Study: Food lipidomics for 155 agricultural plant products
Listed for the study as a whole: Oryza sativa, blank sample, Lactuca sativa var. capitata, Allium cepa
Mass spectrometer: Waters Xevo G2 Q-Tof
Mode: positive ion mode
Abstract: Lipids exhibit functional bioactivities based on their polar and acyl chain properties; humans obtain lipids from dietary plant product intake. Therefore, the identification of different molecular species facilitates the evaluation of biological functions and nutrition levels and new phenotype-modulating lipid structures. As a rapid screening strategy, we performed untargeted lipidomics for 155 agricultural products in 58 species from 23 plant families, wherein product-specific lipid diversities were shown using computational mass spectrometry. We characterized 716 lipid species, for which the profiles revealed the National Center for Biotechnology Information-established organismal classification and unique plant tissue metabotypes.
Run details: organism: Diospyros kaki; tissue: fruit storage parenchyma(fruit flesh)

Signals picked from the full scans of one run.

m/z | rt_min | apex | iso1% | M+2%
1075.852 | 9.49 | 2.5e2 | - | -
167.035 | 9.49 | 5.0e2 | - | -
809.749 | 9.49 | 3.7e2 | - | -
409.375 | 9.49 | 2.4e2 | - | -
723.668 | 9.49 | 2.3e2 | - | -
301.210 | 9.50 | 5.5e2 | - | -
183.150 | 9.50 | 4.0e2 | - | -
114.092 | 9.50 | 2.7e2 | - | -
139.126 | 9.50 | 2.5e2 | - | -
125.106 | 9.50 | 4.1e2 | - | -
695.641 | 9.50 | 4.1e2 | - | -
338.338 | 9.50 | 2.4e2 | - | -
129.106 | 9.51 | 5.1e2 | - | -
111.093 | 9.51 | 4.2e2 | - | -
151.124 | 9.51 | 4.2e2 | - | -
774.630 | 9.51 | 3.6e2 | - | -
1051.837 | 9.51 | 2.8e2 | - | -
139.121 | 9.51 | 5.5e2 | - | -
1075.877 | 9.52 | 5.0e2 | - | -
427.374 | 9.52 | 4.8e2 | - | -
149.930 | 9.52 | 6.7e2 | - | -
789.644 | 9.52 | 6.3e2 | - | -
398.382 | 9.52 | 2.6e2 | - | -
690.511 | 9.52 | 2.4e2 | - | -
1050.860 | 9.53 | 5.2e2 | - | -
893.825 | 9.53 | 4.8e2 | - | -
142.118 | 9.53 | 3.9e2 | - | -
207.154 | 9.53 | 3.6e2 | - | -
142.123 | 9.53 | 2.3e2 | - | -
171.148 | 9.54 | 4.6e2 | - | -
450.364 | 9.54 | 2.8e2 | - | -
183.153 | 9.54 | 2.3e2 | - | -
128.106 | 9.54 | 7.2e2 | - | -
1049.846 | 9.54 | 6.4e2 | - | -
155.121 | 9.54 | 3.3e2 | - | -
171.133 | 9.54 | 2.5e2 | - | -
866.817 | 9.55 | 2.3e2 | - | -
1075.869 | 9.56 | 4.0e2 | 91 | -
775.612 | 9.56 | 2.5e2 | - | -
125.107 | 9.56 | 4.6e2 | - | -
